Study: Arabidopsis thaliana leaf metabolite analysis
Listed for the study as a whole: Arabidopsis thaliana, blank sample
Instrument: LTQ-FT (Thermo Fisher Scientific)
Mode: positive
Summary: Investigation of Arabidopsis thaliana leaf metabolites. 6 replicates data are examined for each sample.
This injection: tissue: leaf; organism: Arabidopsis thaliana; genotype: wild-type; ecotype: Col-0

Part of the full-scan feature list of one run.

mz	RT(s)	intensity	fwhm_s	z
309.998	879	6.4e4	7	-
235.181	880	1.0e5	6	1
235.181	886	9.6e4	5	-
308.001	890	6.5e4	5	1
309.999	894	6.0e4	6	-
235.181	895	1.3e5	4	1
235.180	901	1.3e5	13	1
309.998	901	7.5e4	5	-
309.998	917	7.2e4	19	-
235.181	919	1.0e5	4	-
235.180	923	1.4e5	17	-
235.181	929	1.1e5	4	1
378.035	934	9.0e4	77	1
235.180	939	1.5e5	16	-
371.127	943	1.1e5	8	1
810.414	945	1.4e5	244	1
309.998	945	7.2e4	13	-
235.181	955	1.2e5	4	-
235.180	957	1.5e5	18	-
610.284	973	5.8e4	32	-
309.999	974	4.4e4	6	1
235.181	978	1.5e5	18	1
309.999	990	5.8e4	7	-
308.001	992	4.6e4	5	-
235.181	995	1.6e5	9	1
309.998	995	7.2e4	10	-
235.181	1000	1.6e5	16	-
235.181	1007	1.0e5	4	-
235.180	1022	1.5e5	21	-
308.001	1028	6.0e4	7	1
378.036	1029	6.7e4	6	-
235.181	1034	1.4e5	8	1
235.181	1045	1.6e5	14	1
415.117	1048	5.9e4	14	-
309.998	1051	7.3e4	20	-
235.181	1056	1.7e5	7	1
308.001	1056	6.8e4	34	-
235.181	1067	1.7e5	11	-
556.952	1069	5.0e4	14	-
556.785	1071	6.7e4	12	3
668.341	1071	4.7e4	9	-
810.916	1072	1.1e5	477	-
668.141	1072	5.5e4	12	-
667.940	1073	7.0e4	10	-
376.038	1078	1.2e5	95	-
235.181	1078	1.6e5	13	1
309.999	1082	4.3e4	7	-
235.181	1083	1.6e5	18	1
319.136	1088	4.8e4	9	-
378.035	1094	1.1e5	118	-
308.001	1094	8.0e4	17	-
400.146	1102	6.4e4	8	-
235.181	1106	1.6e5	10	1
309.998	1106	7.0e4	4	-
309.998	1123	6.5e4	16	-
309.998	1124	4.5e4	3	-
235.181	1138	1.9e5	30	1
309.998	1139	7.4e4	14	-
596.468	1144	5.8e4	22	-
235.181	1145	1.4e5	6	-
715.561	1148	6.4e4	12	-
235.180	1149	1.5e5	12	-
596.301	1149	7.5e4	10	3
715.360	1151	5.6e4	16	-
235.181	1156	1.6e5	9	-
309.998	1156	6.8e4	17	-
309.998	1161	6.1e4	6	-
235.181	1172	1.6e5	21	-
308.001	1172	7.2e4	15	1
235.181	1174	1.3e5	4	-
378.036	1174	5.3e4	6	-
235.181	1183	1.5e5	14	1
308.001	1184	6.2e4	4	1
309.998	1212	5.7e4	4	1
235.181	1213	1.3e5	4	-
308.001	1217	6.6e4	6	-
235.180	1223	1.7e5	11	1
309.998	1230	6.6e4	19	-
235.181	1234	1.6e5	26	-
309.998	1241	6.2e4	8	-
309.998	1246	7.1e4	26	1
308.001	1250	5.3e4	5	-
235.181	1251	1.5e5	16	1
308.001	1257	4.6e4	5	-
376.039	1262	6.7e4	4	-
235.181	1268	1.5e5	15	-
309.998	1272	5.8e4	5	-
309.998	1274	6.9e4	9	-
235.181	1283	1.5e5	10	-
309.998	1283	5.5e4	9	1
235.181	1289	1.6e5	20	1
308.001	1296	5.3e4	5	-
308.002	1304	4.5e4	3	-
907.273	1310	3.1e5	8	1
987.230	1310	1.3e5	8	1
1025.177	1310	1.1e5	12	1
516.100	1310	1.1e5	14	-
252.109	1310	9.0e4	9	-
1004.256	1310	6.5e4	8	-
494.118	1310	6.3e4	10	-
